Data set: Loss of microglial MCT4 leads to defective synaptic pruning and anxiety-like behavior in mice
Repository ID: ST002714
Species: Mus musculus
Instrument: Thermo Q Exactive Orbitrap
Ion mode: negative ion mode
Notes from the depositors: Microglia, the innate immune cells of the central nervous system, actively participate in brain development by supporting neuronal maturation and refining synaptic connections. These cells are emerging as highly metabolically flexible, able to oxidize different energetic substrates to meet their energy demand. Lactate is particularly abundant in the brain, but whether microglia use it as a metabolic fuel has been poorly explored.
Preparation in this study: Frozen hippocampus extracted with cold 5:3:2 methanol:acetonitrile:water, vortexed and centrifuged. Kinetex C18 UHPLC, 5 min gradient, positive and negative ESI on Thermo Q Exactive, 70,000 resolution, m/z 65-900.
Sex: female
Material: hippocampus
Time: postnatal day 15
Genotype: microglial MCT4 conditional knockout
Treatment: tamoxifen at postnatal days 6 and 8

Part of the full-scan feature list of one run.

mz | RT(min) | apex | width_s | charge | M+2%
224.978 | 0.79 | 3.5e5 | 4 | 1 | 6
388.984 | 0.79 | 2.3e5 | 3 | 1 | -
500.977 | 0.79 | 2.2e5 | 2 | 1 | 13
291.007 | 0.79 | 2.2e5 | 3 | 1 | -
376.963 | 0.79 | 1.7e5 | 4 | 1 | 15
486.961 | 0.79 | 1.5e5 | 3 | 1 | 16
294.960 | 0.79 | 1.4e5 | 4 | - | -
292.965 | 0.79 | 1.3e5 | 4 | - | -
584.938 | 0.79 | 1.2e5 | 2 | 1 | 20
227.101 | 0.79 | 1.2e5 | 4 | - | -
598.954 | 0.79 | 1.2e5 | 3 | 1 | 24
485.003 | 0.79 | 9.9e4 | 3 | 1 | -
474.940 | 0.79 | 9.9e4 | 4 | - | -
336.971 | 0.80 | 9.3e5 | 3 | 1 | 14
238.993 | 0.80 | 8.5e5 | 4 | 1 | 7
158.988 | 0.80 | 6.7e5 | 4 | 1 | -
434.947 | 0.80 | 5.3e5 | 2 | 1 | 20
322.955 | 0.80 | 4.1e5 | 4 | 1 | 14
157.993 | 0.80 | 3.9e5 | 4 | 1 | 9
420.932 | 0.80 | 3.0e5 | 3 | 1 | 21
516.950 | 0.80 | 2.6e5 | 2 | 1 | 25
502.935 | 0.80 | 2.0e5 | 3 | 1 | 25
532.925 | 0.80 | 1.8e5 | 2 | 1 | 31
614.927 | 0.80 | 1.3e5 | 2 | 1 | 31
390.942 | 0.80 | 1.3e5 | 3 | 1 | 109
518.909 | 0.80 | 1.2e5 | 3 | 1 | 32
600.912 | 0.80 | 1.0e5 | 2 | 1 | 29
308.939 | 0.80 | 1.0e5 | 4 | - | -
352.945 | 0.81 | 4.2e5 | 3 | 1 | 22
254.967 | 0.81 | 2.8e5 | 3 | 1 | 15
338.929 | 0.81 | 1.9e5 | 3 | 1 | 23
450.921 | 0.81 | 1.9e5 | 3 | 1 | 26
142.974 | 0.81 | 2.6e6 | 5 | 1 | 7
240.952 | 0.81 | 1.1e5 | 4 | - | -
436.906 | 0.81 | 1.1e5 | 2 | - | -
114.979 | 0.82 | 3.5e5 | 8 | - | -
158.969 | 0.82 | 2.4e5 | 6 | - | -
128.958 | 0.83 | 7.4e5 | 4 | 1 | 6
180.066 | 0.83 | 1.8e5 | 3 | 1 | -
173.103 | 0.83 | 1.4e5 | 6 | - | -
135.030 | 0.84 | 6.8e5 | 3 | 1 | -
144.953 | 0.84 | 1.7e5 | 3 | - | -
264.913 | 0.84 | 1.1e5 | 3 | - | -
100.963 | 0.84 | 2.4e5 | 6 | - | -
84.989 | 0.84 | 1.8e5 | 8 | - | -
130.086 | 0.85 | 8.4e5 | 5 | 1 | -
94.979 | 0.86 | 5.8e5 | 3 | 1 | -
243.062 | 0.88 | 1.7e5 | 5 | 1 | -
116.958 | 0.88 | 1.4e5 | 7 | - | -
156.990 | 0.93 | 3.0e5 | 6 | - | -
83.023 | 0.94 | 6.6e5 | 7 | - | -
267.073 | 0.96 | 7.9e5 | 3 | 1 | 1
94.979 | 0.98 | 7.9e5 | 3 | - | -
94.979 | 1.01 | 8.7e5 | 11 | - | -
83.023 | 1.01 | 7.2e5 | 8 | 1 | -
68.013 | 1.01 | 2.1e5 | 46 | 1 | -
98.023 | 1.01 | 1.1e5 | 53 | - | -
160.976 | 1.02 | 3.4e5 | 34 | - | -
132.981 | 1.02 | 1.6e5 | 25 | - | -
116.927 | 1.07 | 8.9e5 | 13 | - | -
94.979 | 1.07 | 8.7e5 | 4 | - | -
155.000 | 1.07 | 2.3e5 | 17 | - | -
164.070 | 1.15 | 4.8e5 | 5 | - | -
116.927 | 1.16 | 9.1e5 | 4 | - | -
83.023 | 1.16 | 6.6e5 | 7 | - | -
155.000 | 1.16 | 2.2e5 | 21 | - | -
146.960 | 1.16 | 2.0e5 | 32 | - | -
194.905 | 1.16 | 1.4e5 | 33 | - | -
134.893 | 1.16 | 1.3e5 | 32 | - | -
90.970 | 1.16 | 1.2e5 | 44 | - | -
164.070 | 1.20 | 5.4e5 | 5 | 1 | -
94.979 | 1.27 | 7.7e5 | 3 | - | -
132.980 | 1.29 | 1.2e5 | 3 | - | -
116.927 | 1.33 | 8.4e5 | 11 | - | -
115.050 | 1.33 | 1.1e5 | 47 | - | -
83.023 | 1.36 | 6.1e5 | 6 | - | -
116.927 | 1.42 | 7.1e5 | 3 | - | -
94.979 | 1.45 | 8.3e5 | 7 | - | -
116.927 | 1.45 | 7.4e5 | 7 | - | -
146.960 | 1.48 | 2.1e5 | 6 | - | -
94.979 | 1.52 | 7.2e5 | 10 | - | -
118.965 | 1.56 | 1.4e5 | 48 | - | -
160.976 | 1.57 | 3.7e5 | 18 | - | -
155.000 | 1.57 | 2.0e5 | 24 | - | -
187.009 | 1.57 | 1.9e5 | 27 | - | -
132.980 | 1.57 | 1.3e5 | 6 | - | -
174.991 | 1.57 | 2.9e5 | 52 | 1 | -
83.023 | 1.59 | 5.8e5 | 10 | - | -
146.960 | 1.62 | 3.0e5 | 13 | - | -
172.993 | 1.62 | 1.1e5 | 28 | - | -
103.013 | 1.62 | 1.0e5 | 54 | - | -
134.046 | 1.69 | 1.9e5 | 2 | - | -
203.082 | 1.70 | 1.1e6 | 2 | 1 | -
213.963 | 1.70 | 6.7e5 | 2 | - | -
106.040 | 1.70 | 2.4e5 | 12 | 1 | -
168.988 | 1.71 | 6.0e5 | 2 | - | -
115.075 | 1.71 | 4.0e5 | 2 | 1 | -
212.979 | 1.71 | 3.1e5 | 2 | - | -
213.015 | 1.71 | 2.0e5 | 2 | - | -
207.011 | 1.71 | 1.2e5 | 2 | - | -
221.081 | 1.72 | 1.1e5 | 2 | - | -
149.060 | 1.73 | 2.4e5 | 2 | 1 | -
171.102 | 1.73 | 2.1e5 | 3 | 1 | -
227.041 | 1.74 | 1.1e5 | 3 | - | -
248.079 | 1.75 | 1.1e6 | 2 | 2 | -
255.087 | 1.75 | 1.1e5 | 2 | - | -
117.927 | 1.76 | 1.7e5 | 12 | 1 | -
116.927 | 1.77 | 1.2e6 | 11 | - | -
141.016 | 1.77 | 6.6e5 | 19 | - | -
127.000 | 1.77 | 4.7e5 | 13 | 1 | -
112.984 | 1.77 | 4.0e5 | 10 | 1 | -
161.099 | 1.78 | 6.4e5 | 8 | 1 | -
426.967 | 1.78 | 5.9e5 | 1 | 1 | -
302.073 | 1.79 | 1.0e5 | 6 | - | -
275.054 | 1.80 | 5.0e5 | 5 | 1 | 35
242.175 | 1.80 | 1.6e5 | 2 | - | -
299.044 | 1.80 | 1.0e6 | 4 | - | -
300.044 | 1.80 | 1.3e5 | 4 | 1 | 9
301.041 | 1.80 | 1.0e5 | 4 | - | -
377.021 | 1.80 | 1.0e5 | 5 | 1 | 15
239.077 | 1.81 | 1.4e7 | 6 | 1 | 7
299.098 | 1.81 | 5.1e6 | 6 | 1 | 6
285.083 | 1.81 | 4.5e6 | 6 | 1 | 7
188.971 | 1.81 | 1.2e6 | 5 | 1 | 1
221.067 | 1.81 | 6.1e5 | 6 | - | -
121.028 | 1.81 | 4.7e5 | 2 | 1 | -
201.025 | 1.81 | 2.7e5 | 4 | 1 | -
443.141 | 1.81 | 2.4e5 | 5 | 1 | 14
222.120 | 1.81 | 1.4e5 | 10 | - | -
217.002 | 1.82 | 2.4e6 | 4 | 1 | 1
202.987 | 1.82 | 1.8e6 | 5 | 1 | 1
234.975 | 1.82 | 1.8e6 | 5 | 1 | 37
235.973 | 1.82 | 1.7e6 | 5 | 1 | -
174.954 | 1.82 | 6.3e5 | 5 | 1 | 19
177.967 | 1.82 | 5.7e5 | 5 | 1 | -
221.957 | 1.82 | 5.2e5 | 5 | 1 | -
220.960 | 1.82 | 3.9e5 | 5 | 1 | 41
342.000 | 1.82 | 2.3e5 | 4 | - | -
355.018 | 1.82 | 1.9e5 | 3 | - | -
356.016 | 1.82 | 1.9e5 | 4 | - | -
341.002 | 1.82 | 1.8e5 | 4 | - | -
160.938 | 1.82 | 1.3e5 | 5 | - | -
324.044 | 1.82 | 1.1e5 | 5 | - | -
207.942 | 1.82 | 1.7e5 | 5 | - | -
206.944 | 1.82 | 1.3e5 | 5 | - | -
176.969 | 1.82 | 1.0e5 | 5 | - | -
163.951 | 1.83 | 1.5e5 | 5 | - | -
165.040 | 1.84 | 2.4e5 | 2 | - | -
338.060 | 1.84 | 2.0e5 | 5 | - | -
129.091 | 1.84 | 1.6e5 | 5 | - | -
297.153 | 1.86 | 2.7e6 | 2 | 1 | 4
265.148 | 1.86 | 1.8e6 | 2 | 1 | 4
568.267 | 1.86 | 1.2e5 | 2 | 1 | -
619.288 | 1.86 | 1.1e5 | 2 | - | -
221.121 | 1.86 | 7.7e6 | 12 | 1 | 3
207.105 | 1.86 | 1.3e6 | 12 | 1 | 3
123.901 | 1.86 | 1.6e5 | 10 | - | -
144.044 | 1.86 | 1.5e5 | 2 | 1 | -
237.098 | 1.87 | 2.5e5 | 9 | - | -
283.104 | 1.87 | 1.3e5 | 10 | 1 | -
359.065 | 1.87 | 9.6e4 | 8 | - | -
311.168 | 1.88 | 7.4e6 | 2 | 1 | 4
309.174 | 1.88 | 1.8e5 | 2 | - | -
325.184 | 1.90 | 4.6e6 | 2 | 1 | 4
353.199 | 1.90 | 9.6e4 | 2 | 1 | -
293.177 | 1.91 | 9.1e5 | 2 | 1 | -
339.199 | 1.92 | 2.7e6 | 2 | 1 | 4
351.203 | 1.95 | 3.8e5 | 8 | 1 | -
143.106 | 1.95 | 2.5e5 | 3 | 1 | -
365.164 | 1.95 | 2.1e5 | 8 | 1 | 10
158.060 | 1.95 | 2.0e5 | 2 | 1 | -
840.575 | 1.95 | 1.2e5 | 10 | 1 | 13
106.040 | 1.97 | 1.6e5 | 4 | - | -
239.059 | 2.02 | 2.5e5 | 2 | - | -
157.122 | 2.06 | 2.6e5 | 2 | 1 | -
453.271 | 2.11 | 1.2e5 | 22 | 1 | -
171.138 | 2.14 | 1.3e5 | 2 | - | -
106.040 | 2.15 | 8.5e5 | 6 | - | -
147.030 | 2.21 | 1.5e5 | 11 | 1 | -
141.019 | 2.21 | 9.6e4 | 3 | 1 | -
165.040 | 2.24 | 9.8e4 | 2 | - | -
106.040 | 2.27 | 1.7e6 | 10 | 1 | -
83.023 | 2.27 | 3.1e5 | 14 | 1 | -
131.035 | 2.27 | 2.4e5 | 11 | - | -
90.008 | 2.27 | 2.1e5 | 5 | - | -
92.024 | 2.27 | 2.0e5 | 9 | 1 | -
107.035 | 2.27 | 1.7e5 | 11 | - | -
122.035 | 2.27 | 1.5e5 | 11 | 1 | -
120.019 | 2.27 | 1.5e5 | 11 | - | -
124.014 | 2.27 | 1.3e5 | 13 | - | -
108.019 | 2.27 | 1.3e5 | 5 | - | -
93.008 | 2.27 | 1.2e5 | 5 | - | -
145.051 | 2.27 | 1.1e5 | 13 | 1 | -
99.018 | 2.27 | 1.0e5 | 5 | - | -
205.159 | 2.28 | 1.4e6 | 2 | 1 | -
365.218 | 2.28 | 5.9e5 | 21 | 1 | 5
305.197 | 2.28 | 3.5e5 | 16 | 1 | 6
199.169 | 2.32 | 3.7e5 | 2 | 1 | -
83.023 | 2.36 | 2.3e5 | 8 | - | -
389.309 | 2.37 | 7.2e6 | 72 | 1 | 3
375.293 | 2.37 | 1.2e6 | 69 | 1 | -
116.927 | 2.37 | 6.6e5 | 8 | - | -
467.286 | 2.37 | 3.4e5 | 35 | 1 | 7
443.242 | 2.37 | 1.7e5 | 22 | 1 | 37
106.040 | 2.44 | 9.7e5 | 3 | - | -
327.233 | 2.46 | 2.9e6 | 2 | 1 | 3
363.209 | 2.46 | 9.7e4 | 2 | - | -
303.232 | 2.55 | 7.3e6 | 2 | 1 | 2
106.040 | 2.55 | 1.1e6 | 7 | - | -
633.528 | 2.55 | 2.7e5 | 1 | 1 | 11
227.201 | 2.56 | 1.2e6 | 2 | 1 | -
339.209 | 2.56 | 1.2e5 | 2 | 1 | 33
329.248 | 2.58 | 1.0e5 | 2 | - | -
253.217 | 2.60 | 9.9e5 | 3 | 1 | 1
746.513 | 2.60 | 1.1e5 | 29 | - | -
279.233 | 2.65 | 1.2e6 | 2 | 1 | -
329.248 | 2.65 | 2.2e5 | 2 | 1 | -
106.040 | 2.67 | 9.7e5 | 4 | - | -
92.024 | 2.70 | 1.2e5 | 5 | - | -
90.008 | 2.70 | 1.0e5 | 4 | - | -
305.248 | 2.73 | 6.5e5 | 2 | 1 | -
134.893 | 2.73 | 5.6e5 | 4 | - | -
241.217 | 2.73 | 3.7e5 | 2 | 1 | -
136.890 | 2.73 | 1.8e5 | 4 | - | -
305.248 | 2.81 | 1.6e5 | 2 | 1 | -
331.264 | 2.82 | 4.1e5 | 2 | 1 | -
106.040 | 2.93 | 2.2e6 | 8 | - | -
93.008 | 2.93 | 1.0e5 | 2 | - | -
255.232 | 2.93 | 1.0e7 | 2 | 1 | 1
585.528 | 2.93 | 6.1e5 | 2 | 1 | 9
351.220 | 2.93 | 1.9e5 | 2 | 1 | -
417.340 | 2.93 | 1.1e5 | 3 | 1 | -
281.248 | 2.97 | 5.4e6 | 2 | 1 | 2
611.543 | 2.97 | 3.2e5 | 2 | 1 | 11
106.039 | 3.01 | 1.5e6 | 2 | - | -
117.927 | 3.02 | 2.0e5 | 8 | - | -
307.264 | 3.03 | 1.5e5 | 3 | 1 | -
116.927 | 3.06 | 1.5e6 | 17 | - | -
106.039 | 3.14 | 2.9e6 | 10 | - | -
366.268 | 3.15 | 1.6e5 | 53 | - | -
106.039 | 3.16 | 2.7e6 | 1 | - | -
417.322 | 3.16 | 1.0e5 | 2 | 1 | -
83.023 | 3.18 | 4.8e5 | 15 | - | -
106.039 | 3.26 | 4.3e6 | 4 | - | -
131.035 | 3.28 | 4.5e5 | 7 | 1 | -
130.040 | 3.28 | 2.4e5 | 22 | 1 | 10
147.030 | 3.28 | 2.2e5 | 5 | - | -
120.019 | 3.28 | 2.2e5 | 6 | - | -
122.035 | 3.28 | 2.1e5 | 7 | 1 | -
124.014 | 3.28 | 1.6e5 | 5 | - | -
157.051 | 3.28 | 1.5e5 | 22 | 1 | -
134.035 | 3.28 | 1.2e5 | 7 | - | -
141.019 | 3.29 | 1.2e5 | 6 | 1 | -
106.039 | 3.30 | 4.1e6 | 3 | - | -
90.008 | 3.30 | 4.0e5 | 6 | 1 | -
93.008 | 3.30 | 2.2e5 | 2 | - | -
108.019 | 3.30 | 2.2e5 | 5 | - | -
99.018 | 3.30 | 1.8e5 | 2 | - | -
116.024 | 3.30 | 1.5e5 | 6 | - | -
104.024 | 3.30 | 1.1e5 | 7 | - | -
65.013 | 3.30 | 1.1e5 | 12 | 1 | -
116.927 | 3.31 | 1.3e6 | 11 | - | -
106.039 | 3.36 | 3.8e6 | 5 | - | -
367.261 | 3.37 | 2.7e5 | 53 | - | -
107.035 | 3.41 | 5.0e5 | 2 | 1 | 23
120.055 | 3.41 | 1.8e5 | 30 | - | -
121.050 | 3.41 | 1.4e5 | 22 | - | -
83.023 | 3.42 | 6.8e5 | 13 | 1 | -
92.024 | 3.42 | 3.7e5 | 8 | 1 | -
90.008 | 3.42 | 3.4e5 | 4 | - | -
145.051 | 3.42 | 2.8e5 | 22 | - | -
107.043 | 3.42 | 2.6e5 | 33 | - | -
133.051 | 3.42 | 2.2e5 | 35 | 1 | -
132.055 | 3.42 | 1.7e5 | 30 | - | -
91.029 | 3.42 | 1.7e5 | 8 | - | -
93.008 | 3.42 | 1.6e5 | 4 | 1 | -
108.019 | 3.42 | 1.6e5 | 5 | - | -
118.040 | 3.42 | 1.4e5 | 22 | 1 | -
365.264 | 3.45 | 7.8e5 | 52 | - | -
265.148 | 3.45 | 1.1e5 | 40 | - | -
511.358 | 3.45 | 9.7e4 | 30 | - | -
283.264 | 3.48 | 3.1e6 | 3 | 1 | 2
613.559 | 3.48 | 1.3e5 | 3 | 1 | 11
309.280 | 3.51 | 1.3e5 | 3 | 1 | -
107.035 | 3.54 | 4.6e5 | 34 | - | -
117.019 | 3.54 | 1.2e5 | 4 | - | -
122.034 | 3.55 | 1.9e5 | 4 | - | -
141.019 | 3.55 | 1.1e5 | 3 | - | -
116.927 | 3.59 | 1.3e6 | 4 | - | -
106.039 | 3.61 | 3.7e6 | 4 | - | -
141.019 | 3.63 | 1.2e5 | 7 | 1 | -
106.039 | 3.65 | 4.3e6 | 4 | - | -
116.927 | 3.67 | 2.5e6 | 3 | - | -
122.034 | 3.69 | 1.6e5 | 3 | - | -
509.361 | 3.71 | 2.6e5 | 29 | 1 | -
116.927 | 3.73 | 1.0e7 | 2 | 1 | 1
117.927 | 3.73 | 1.5e6 | 6 | 1 | 1
221.121 | 3.73 | 7.2e5 | 13 | 1 | 3
533.406 | 3.73 | 6.1e5 | 4 | 1 | 8
135.944 | 3.73 | 4.4e5 | 2 | - | -
114.933 | 3.73 | 4.1e5 | 4 | - | -
155.000 | 3.73 | 3.7e5 | 2 | - | -
365.218 | 3.73 | 2.9e5 | 4 | 1 | 7
255.233 | 3.73 | 2.0e5 | 3 | 1 | -
305.197 | 3.73 | 1.9e5 | 4 | 1 | 7
137.939 | 3.73 | 1.7e5 | 2 | - | -
283.264 | 3.73 | 1.6e5 | 3 | 1 | -
701.594 | 3.73 | 1.6e5 | 3 | 1 | 20
281.248 | 3.73 | 1.5e5 | 3 | 1 | -
159.065 | 3.73 | 1.5e5 | 4 | 1 | -
87.007 | 3.73 | 1.3e5 | 3 | - | -
173.044 | 3.73 | 1.0e5 | 3 | - | -
143.070 | 3.73 | 9.9e4 | 3 | - | -
245.103 | 3.73 | 9.8e4 | 3 | 1 | -
375.293 | 3.73 | 7.6e5 | 3 | 1 | 3
88.002 | 3.73 | 4.5e5 | 2 | - | -
121.028 | 3.73 | 3.8e5 | 4 | 1 | -
766.541 | 3.73 | 1.6e5 | 2 | 1 | 14
215.092 | 3.73 | 1.2e5 | 4 | 1 | -
762.507 | 3.73 | 9.9e4 | 3 | 1 | -
128.034 | 3.74 | 7.0e5 | 2 | - | -
158.938 | 3.74 | 4.3e5 | 3 | - | -
840.575 | 3.74 | 3.9e5 | 3 | 1 | 14
790.562 | 3.74 | 3.3e5 | 3 | 1 | 14
519.390 | 3.74 | 2.9e5 | 3 | 1 | 7
866.590 | 3.74 | 2.3e5 | 2 | 1 | 16
864.575 | 3.74 | 1.9e5 | 3 | 1 | -
135.030 | 3.74 | 1.5e5 | 2 | - | -
124.006 | 3.74 | 1.4e5 | 2 | - | -
826.560 | 3.74 | 1.1e5 | 2 | 1 | -
776.544 | 3.74 | 1.1e5 | 2 | 1 | -
231.087 | 3.74 | 1.0e5 | 3 | - | -
351.202 | 3.75 | 1.8e5 | 2 | 1 | -
134.046 | 3.76 | 1.6e5 | 3 | - | -
275.054 | 3.76 | 1.5e5 | 8 | - | -
173.081 | 3.76 | 1.3e5 | 2 | - | -
234.975 | 3.76 | 2.7e6 | 2 | 1 | 39
141.016 | 3.76 | 2.7e6 | 2 | 1 | -
217.002 | 3.76 | 2.1e6 | 2 | 1 | -
235.973 | 3.76 | 1.4e6 | 2 | - | -
127.000 | 3.76 | 5.2e5 | 2 | - | -
202.987 | 3.76 | 4.1e5 | 2 | - | -
159.938 | 3.76 | 3.3e5 | 2 | - | -
115.919 | 3.76 | 2.3e5 | 2 | 1 | -
187.097 | 3.76 | 2.0e5 | 2 | - | -
156.990 | 3.76 | 1.9e5 | 2 | - | -
145.049 | 3.76 | 1.7e5 | 2 | - | -
220.959 | 3.76 | 1.4e5 | 2 | - | -
177.967 | 3.76 | 1.4e5 | 2 | - | -
167.833 | 3.76 | 1.3e5 | 2 | - | -
238.968 | 3.76 | 1.3e5 | 2 | - | -
156.942 | 3.76 | 1.2e5 | 4 | - | -
201.112 | 3.76 | 1.2e5 | 2 | - | -
210.930 | 3.76 | 1.2e5 | 2 | - | -
160.910 | 3.76 | 1.2e5 | 4 | - | -
129.054 | 3.76 | 1.2e5 | 5 | - | -
221.957 | 3.76 | 1.0e5 | 2 | - | -
212.926 | 3.76 | 1.0e5 | 2 | - | -
118.923 | 3.77 | 3.3e6 | 2 | - | -
123.901 | 3.77 | 1.7e6 | 2 | - | -
125.898 | 3.77 | 1.2e6 | 2 | 1 | 19
89.023 | 3.77 | 6.6e5 | 3 | 1 | -
119.923 | 3.77 | 4.2e5 | 1 | - | -
165.018 | 3.77 | 2.7e5 | 4 | 1 | -
117.018 | 3.77 | 2.3e5 | 3 | - | -
174.953 | 3.77 | 1.7e5 | 2 | - | -
158.911 | 3.77 | 1.2e5 | 4 | - | -
171.102 | 3.77 | 1.1e5 | 2 | - | -
243.160 | 3.77 | 1.1e5 | 2 | - | -
75.007 | 3.77 | 1.0e5 | 5 | - | -
122.968 | 3.78 | 8.3e6 | 1 | - | -
200.892 | 3.78 | 2.9e6 | 2 | - | -
114.935 | 3.78 | 2.8e6 | 2 | 1 | 50
96.959 | 3.78 | 1.7e6 | 2 | - | -
278.870 | 3.78 | 1.1e6 | 3 | - | -
320.880 | 3.78 | 6.7e5 | 1 | - | -
201.892 | 3.78 | 4.6e5 | 2 | - | -
123.968 | 3.78 | 4.2e5 | 1 | - | -
124.965 | 3.78 | 2.7e5 | 1 | - | -
280.866 | 3.78 | 2.4e5 | 2 | - | -
156.996 | 3.78 | 1.6e5 | 3 | - | -
242.903 | 3.78 | 1.4e5 | 3 | - | -
321.879 | 3.78 | 1.3e5 | 1 | - | -
361.838 | 3.78 | 1.3e5 | 1 | - | -
202.890 | 3.78 | 1.1e5 | 2 | - | -
300.874 | 3.78 | 1.1e5 | 1 | - | -
298.878 | 3.78 | 1.0e5 | 2 | - | -
276.874 | 3.78 | 2.4e6 | 3 | - | -
198.896 | 3.78 | 2.0e6 | 3 | - | -
180.940 | 3.78 | 8.2e5 | 3 | - | -
240.907 | 3.78 | 7.7e5 | 3 | - | -
277.874 | 3.78 | 4.7e5 | 3 | - | -
356.847 | 3.78 | 4.5e5 | 3 | 1 | 60
318.884 | 3.78 | 4.4e5 | 2 | - | -
96.975 | 3.78 | 4.3e5 | 4 | - | -
103.002 | 3.78 | 3.1e5 | 3 | - | -
199.896 | 3.78 | 2.7e5 | 3 | 1 | -
436.820 | 3.78 | 2.3e5 | 2 | 1 | 79
279.870 | 3.78 | 2.3e5 | 3 | - | -
416.814 | 3.78 | 2.1e5 | 2 | 1 | 92
